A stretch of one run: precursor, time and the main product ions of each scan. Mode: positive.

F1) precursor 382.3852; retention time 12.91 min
strong (>30%): 173.1546 332.2452 365.2919
medium (5-30%): 175.1339 197.1548 229.1812 231.1969 233.1761 253.1814 267.1970 275.2021 286.2111 317.1767 321.2080 333.1720 333.2482 335.1873 339.2186 349.2030 351.2185 353.1980 360.2766 363.2183 365.2334 366.2952 367.2141 376.3080 378.2298

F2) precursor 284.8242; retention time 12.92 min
strong (>30%): 235.1706
medium (5-30%): 189.1649 191.1441 205.1599 207.1756 217.1599 233.1550 236.1740 253.1813 283.1921
weak (<5%): 163.1491 173.1335 187.1492 195.1027 199.1493 209.1548 223.1705 247.1707 251.1656 254.2129 265.1814 267.1970 271.1920

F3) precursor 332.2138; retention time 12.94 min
strong (>30%): 235.1707
medium (5-30%): 189.1648 205.1599 207.1756 251.1656 253.1813 283.1920
weak (<5%): 185.1547 189.1132 195.1027 249.1864 267.1971 269.1763 281.2128

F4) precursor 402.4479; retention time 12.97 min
strong (>30%): 303.1972 321.2078 335.2235 353.2343 367.2500
medium (5-30%): 227.1291 241.1449 251.1657 275.2022 291.2335 304.2005 307.2285 322.2110 323.1872 336.2269 337.2393 339.2188 351.2186 353.1978 354.2376 355.2135 368.2533 369.2078 385.2607 387.1801 387.2185 389.1956 400.3136

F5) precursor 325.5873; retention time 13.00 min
strong (>30%): 237.1136
medium (5-30%): 209.1185 238.1169 269.1400 293.1765
weak (<5%): 270.1433 277.2179 294.1798 315.2185

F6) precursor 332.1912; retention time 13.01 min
strong (>30%): 237.1135 251.1656 269.1400 269.1763 283.1920
medium (5-30%): 209.1184 252.1690 270.1797 284.1954 315.2185 325.2029 327.0800
weak (<5%): 249.1864 281.2128

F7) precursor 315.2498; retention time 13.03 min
strong (>30%): 237.1136 267.1970 269.1763
medium (5-30%): 209.1185 233.1550 238.1169 249.1864 251.1656 252.1690 268.2003 270.1796 281.2127
weak (<5%): 187.1128 239.2020 250.1897 282.2162

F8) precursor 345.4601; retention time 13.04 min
strong (>30%): 251.2020 267.1971 269.1763 277.2178 297.2077
medium (5-30%): 155.1076 171.1389 183.1390 185.1184 203.1290 209.1185 225.1134 249.1863 251.1656 252.2054 265.1813 270.1797 279.1971 279.2335 281.1763 291.2336 295.2285 298.2110 299.1870 309.2442 317.1740 317.1978 343.1894

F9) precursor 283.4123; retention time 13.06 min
strong (>30%): 157.0505 163.1491 173.1335 187.1492 189.1649 191.1441 205.1599 207.1756 209.1548 233.1550 235.1706 251.1656 269.1764
medium (5-30%): 161.1334 165.1647 179.1441 181.0870 181.1597 206.1632 207.1391 215.1443 223.1705 234.1584 247.1707 249.1864 253.1813 265.1813 267.1970

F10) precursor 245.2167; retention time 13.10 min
strong (>30%): 153.1283 163.1127 231.1604
medium (5-30%): 154.1316 164.1161 165.1647 175.1491 181.1234 185.1547 201.2054 202.2088 213.1498 232.1638
weak (<5%): 176.9695 193.1600 199.1341 200.2022 201.1991 205.1598

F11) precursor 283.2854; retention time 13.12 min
strong (>30%): 189.1649 235.1706 253.1812 271.1919
medium (5-30%): 151.1126 153.1283 161.1334 163.1491 173.1335 175.1491 187.1492 195.1754 199.1493 203.1442 205.1598 207.1756 209.1547 213.1498 217.1599 223.1706 225.1862 231.1605 233.1549 249.1499 249.1863 251.1656
weak (<5%): 153.0918 221.1549

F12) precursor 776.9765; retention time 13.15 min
strong (>30%): 299.0634 371.1033 429.0911 445.1225 503.1102 741.1991 742.1997
medium (5-30%): 223.0649 281.0526 297.0841 298.0838 315.0947 355.0719 372.1024 372.1084 373.1000 389.1140 390.1129 430.0898 431.0879 446.1212 447.1192 504.1097 505.1068 519.1417 520.1412 743.1976 744.1976

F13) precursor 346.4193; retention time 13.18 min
strong (>30%): 219.1756 251.2021 332.2452
medium (5-30%): 166.1227 201.1650 203.1806 220.1790 221.1913 252.2054 253.2177 265.1814 279.1971 283.1921 297.2078 298.2112 329.2342 330.2376 333.2486 338.2040
weak (<5%): 185.1547 247.1707 325.2393

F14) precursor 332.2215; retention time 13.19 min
strong (>30%): 251.1656 269.1763 283.1920
medium (5-30%): 251.2020 252.1690 270.1796 284.1953
weak (<5%): 281.2127

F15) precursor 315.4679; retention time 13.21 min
strong (>30%): 251.1656 269.1763 313.2367
medium (5-30%): 169.1055 173.1335 195.1755 221.1913 223.1706 229.1269 233.1549 235.1706 247.1706 249.1863 251.2021 252.1690 265.1814 267.1970 270.1797 279.2334 281.2127 283.1920 284.1954 285.2077 297.2077
weak (<5%): 203.1806 205.1598 256.1744 282.2161

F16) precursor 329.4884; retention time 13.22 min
strong (>30%): 201.1649 219.1756 247.1707 251.1656 251.2020 265.1813 269.1763 281.2128 283.1920
medium (5-30%): 169.1233 173.1335 202.1683 203.1806 211.1493 217.1447 219.2120 220.1789 221.1913 229.1600 237.1862 237.2226 252.2054 263.2020 266.1847 279.1970 279.2335 297.2077 311.2599

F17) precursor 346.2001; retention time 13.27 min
strong (>30%): 189.1133 203.1290 243.1969 251.2020 265.1814 283.1920 297.2078 321.2056 337.2394
medium (5-30%): 171.1026 185.1183 199.1705 201.1649 203.1806 219.1756 221.1913 229.1448 245.1762 249.2228 252.2055 277.2180 295.2285 297.1502 298.2112 315.1974 325.2393 327.2549 343.2501

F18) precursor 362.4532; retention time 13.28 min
strong (>30%): 171.1026 189.1133 203.1290 331.2134
medium (5-30%): 157.0868 157.1232 171.1390 175.0975 185.1183 190.1166 204.1323 217.1447 217.1964 229.1447 235.2070 263.2021 281.1763 295.1921 295.2285 299.2598 311.2235 313.2028 315.1974 337.2393 345.2080 345.2292 346.2609 360.2245

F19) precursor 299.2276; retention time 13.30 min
strong (>30%): 249.1863
medium (5-30%): 195.1391 203.1806 221.1913 231.1757 250.1897 267.1970
weak (<5%): 213.1650 255.1606 265.1814 268.2287 281.2127 285.2076

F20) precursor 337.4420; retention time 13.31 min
strong (>30%): 273.1865 305.2129
medium (5-30%): 161.0970 245.1914 255.1758 267.1970 274.1899 286.1818 287.2021 289.1815 301.2179 303.2334 304.1925 305.1958 306.2162 319.2285 321.2442 335.2210
weak (<5%): 203.1806 221.1185 247.1707 265.1813 285.2076 298.3485 301.1791 307.1920 307.2286 335.1846

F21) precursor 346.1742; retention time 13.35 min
strong (>30%): 265.1814 283.1920 297.2078
medium (5-30%): 266.1848 284.1954 298.2112
weak (<5%): 281.1764 291.2548 295.2285 329.2342

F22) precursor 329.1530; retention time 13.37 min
strong (>30%): 265.1814 283.1920
medium (5-30%): 247.1707 263.1656 263.2021 266.1847 281.2127 284.1954 295.2284 297.2077 298.2112
weak (<5%): 201.1649 211.1494 229.1600 235.1706 237.1863 279.1971 282.2161 295.1921

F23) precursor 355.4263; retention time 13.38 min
strong (>30%): 199.0741 283.1920
medium (5-30%): 184.1342 195.1391 203.1290 247.1707 255.1371 265.1814 275.1657 275.2021 277.1814 279.2335 284.1955 287.2023 289.1815 289.2179 291.1971 299.1633 301.2180 303.1972 305.2129 307.1921 307.2285 319.2287 325.2393 351.2163 353.1954 353.2315

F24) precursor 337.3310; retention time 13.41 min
strong (>30%): 335.2211
medium (5-30%): 176.9695 197.0585 259.1706 275.1657 281.1764 287.1659 287.2023 289.1815 293.2130 295.1921 303.1971 305.2128 307.1921 313.2027 331.2134 335.1272 335.1844
weak (<5%): 257.1549 261.1864 266.1845 273.1866 319.2284

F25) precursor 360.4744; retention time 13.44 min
strong (>30%): 265.2178 279.1971 311.2235
medium (5-30%): 203.1290 215.1807 217.1964 233.1914 235.2070 261.1864 266.2212 267.2335 280.2005 293.2128 312.2268 329.2343 343.2499 351.2164
weak (<5%): 153.0919 169.1233 180.1382 283.2284 297.2078 299.2598 344.2533 345.2082 357.2659

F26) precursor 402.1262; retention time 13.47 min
strong (>30%): 199.0742 200.0775 299.1635 300.1669
medium (5-30%): 201.0784 301.1674 400.2561
weak (<5%): 225.0900 301.1711

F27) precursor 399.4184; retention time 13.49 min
strong (>30%): 199.0742 299.1636
medium (5-30%): 300.1670
weak (<5%): 200.0775

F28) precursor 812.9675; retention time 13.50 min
strong (>30%): 399.2528
medium (5-30%): 225.0900 300.1669 301.1678 313.2755 400.2562
weak (<5%): 199.0741 539.2914 551.5065

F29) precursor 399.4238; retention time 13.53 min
strong (>30%): 199.0742 299.1636
medium (5-30%): 200.0775 300.1670 351.2164
weak (<5%): 225.0900 329.2345

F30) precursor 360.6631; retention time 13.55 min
strong (>30%): 185.0819 265.2178
medium (5-30%): 186.0853 215.1807 217.1963 233.1913 235.2070 259.1555 266.2211 267.2334 279.1971 311.2235 351.2163
weak (<5%): 189.1133 200.0775 203.1290 231.1604 297.2077 312.2268 329.2343 343.2499

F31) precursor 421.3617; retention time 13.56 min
strong (>30%): 185.0819 399.2530
medium (5-30%): 265.2178 351.2163 419.2427 419.2792
weak (<5%): 215.1807 361.2006

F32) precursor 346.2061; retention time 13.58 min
strong (>30%): 265.1813 283.1920 297.2077
medium (5-30%): 216.1840 265.2178 266.1847 277.2178 284.1953 295.2285 298.2111
weak (<5%): 189.1132 231.1604 266.2211 280.2006

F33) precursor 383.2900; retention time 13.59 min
strong (>30%): 381.2269
medium (5-30%): 265.2178 271.1556 283.1920 297.2077 381.2633 381.2997
weak (<5%): 277.2177 295.2285 298.2110 319.2284 333.2443 335.2237 347.2210 349.2363 381.2068

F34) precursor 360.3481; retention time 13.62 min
strong (>30%): 203.1290 265.2178 279.1971 297.2078 311.2235 335.2213
medium (5-30%): 189.1133 215.1807 217.1964 233.1913 235.2071 259.1919 261.1864 266.2212 267.2334 280.2005 293.2130 305.2130 309.2442 312.2269 313.2357 313.2399 327.2550 329.2343 330.2119 344.2816 345.2292 351.2163

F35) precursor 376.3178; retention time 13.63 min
strong (>30%): 171.1026 189.1133 203.1290 217.1447 345.2291 359.2449
medium (5-30%): 157.0868 157.1232 175.0975 185.1183 185.1547 190.1166 204.1324 231.1604 243.1605 265.2177 275.2022 279.2334 293.2128 295.1921 305.2129 307.2285 309.2079 325.2028 325.2391 327.2185 346.2325 356.2817

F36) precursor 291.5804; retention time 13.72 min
strong (>30%): 151.0974
medium (5-30%): 157.1200 159.1177 163.1491 176.9695 181.1597 191.1441 213.1861 215.1807 217.1963 219.1392 223.1705 231.1758 245.1915 247.2282 260.1660 261.1865 289.1790

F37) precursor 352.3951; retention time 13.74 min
strong (>30%): 195.1238 335.2811
medium (5-30%): 177.1132 185.1911 217.1447 221.0457 229.2174 261.1864 271.1708 273.1867 277.2178 289.1815 291.1946 293.2104 303.1973 305.2127 319.2287 321.2078 336.2844 350.2402 350.2766
weak (<5%): 149.0242 151.0974 176.9695 196.1272 219.1393 290.1849 291.2318

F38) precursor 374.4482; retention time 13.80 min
strong (>30%): 279.2335 293.2128 325.2392
medium (5-30%): 217.1447 247.2071 249.2227 275.2021 280.2369 294.2162 307.2286 311.2235 323.2599 326.2426 343.2500 357.2657
weak (<5%): 281.2491 327.2185 327.2549

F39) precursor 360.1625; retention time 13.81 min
strong (>30%): 203.1290 279.1971 280.2368 294.2162 297.2077 309.2441 311.2234 326.2426
medium (5-30%): 169.1233 185.1182 199.1340 217.1447 231.2121 247.2071 249.2227 251.2021 261.1863 265.2176 276.2055 277.2178 278.2213 280.2004 281.2492 298.2111 310.2476 312.2269 313.2027 327.2550

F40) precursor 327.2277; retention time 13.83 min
strong (>30%): 179.1441 277.2178 295.2284
medium (5-30%): 149.1334 155.1075 165.1283 169.1233 185.1183 187.1340 203.1290 231.2120 245.1914 247.1707 249.2228 259.2071 263.2021 275.2022 278.2211 279.1971 279.2334 280.2371 291.2333 293.2129 294.2162 296.2318 297.2077 309.2442 311.2234

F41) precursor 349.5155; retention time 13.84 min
strong (>30%): 295.2285 327.1950 347.2211
medium (5-30%): 176.9695 209.1160 223.1317 261.1867 275.2019 277.2181 297.2076 299.2019 301.1817 301.2180 317.2129 319.2285 333.2445 347.1849 347.2575

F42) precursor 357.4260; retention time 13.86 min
strong (>30%): 229.1964 247.2071 275.2021 277.2179 279.1971 279.2335 293.2128 297.2077 307.2285 309.2442 311.2234 349.2369
medium (5-30%): 179.1077 183.1390 193.1234 197.1547 211.1341 230.1997 231.2120 249.2227 280.2368 283.2283 291.1971 291.2335 307.2649 325.2391 350.2404 355.2475

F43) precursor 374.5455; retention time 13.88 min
strong (>30%): 279.2335 325.2393
medium (5-30%): 183.1390 203.1290 229.1964 231.2121 247.2071 249.2227 275.2021 280.2369 281.2492 293.2129 307.2286 326.2426 357.2657 359.2451
weak (<5%): 197.1548 211.1341 213.1862 243.1605 248.2105 311.2235 327.2186 349.2371

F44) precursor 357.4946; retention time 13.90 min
strong (>30%): 279.1971 279.2336 297.2077 311.2234
medium (5-30%): 229.1964 247.2071 275.2022 307.2285 309.2442
weak (<5%): 183.1390 203.1290 213.1862 248.2105 249.2227 261.1864 293.2128 309.2078 325.2393

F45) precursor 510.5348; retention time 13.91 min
strong (>30%): 297.2078 313.2755 331.2862 379.2474 475.3291
medium (5-30%): 176.9695 183.1391 197.1547 247.2071 249.2227 261.1864 275.2021 279.2335 309.2075 309.2438 314.2789 326.2424 332.2893 359.1850 375.2530 459.2771 476.3325 493.3188 508.2990

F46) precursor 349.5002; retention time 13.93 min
strong (>30%): 174.1288 347.2209
medium (5-30%): 175.1321 176.9695 195.1002 317.2128 347.2505

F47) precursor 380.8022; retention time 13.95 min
strong (>30%): 379.2476
medium (5-30%): 379.2841
weak (<5%): 309.2441 351.2524

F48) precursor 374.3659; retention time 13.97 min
strong (>30%): 279.2335 293.2128 325.2393
medium (5-30%): 189.1133 203.1290 229.1964 231.2121 247.2071 249.2227 275.2021 280.2369 281.2491 294.2162 307.2285 311.2235 326.2426 327.2186 357.2657 365.2320 366.2354
weak (<5%): 183.1391 197.1548 217.1447 265.2178 312.2268 361.2296 361.2370 371.2816

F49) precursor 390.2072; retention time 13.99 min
strong (>30%): 189.1133 203.1290 217.1447 257.1762 293.2129 359.2448
medium (5-30%): 171.1026 185.1183 187.1340 199.1340 204.1323 213.1498 231.1604 241.1812 247.2071 285.2076 293.2492 307.2286 309.2078 321.2441 326.2426 339.2549 341.2342 357.2657 360.2481 365.2320 371.2815 373.2607

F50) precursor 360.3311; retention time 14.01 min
strong (>30%): 185.0819 189.1132 293.2128
medium (5-30%): 171.1026 186.0853 187.1340 199.1341 203.1290 213.1498 217.1446 231.1604 259.1555 277.2176 279.1971 281.2127 291.2336 294.2161 297.2076 309.2442 311.2234 312.2268 313.2389 323.2601 339.2547 341.2343

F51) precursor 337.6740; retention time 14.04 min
strong (>30%): 275.2021 279.2334 289.2178 307.2285 335.2210
medium (5-30%): 153.0919 176.9695 179.0924 189.1133 191.1441 203.1290 261.2227 287.2022 305.2130 308.2319 319.2288

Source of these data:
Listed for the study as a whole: Synechococcus, environmental samples
Instrument: solariX
Preparation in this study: Solid-phase extraction of DOM (PPL), LC-MS/MS in positive mode on a solariX instrument.
Material: marine dissolved organic matter extract
Method: positive mode MS2, solariX
Study: DOM Interlab-LCMS 2021- Lab 023
Repository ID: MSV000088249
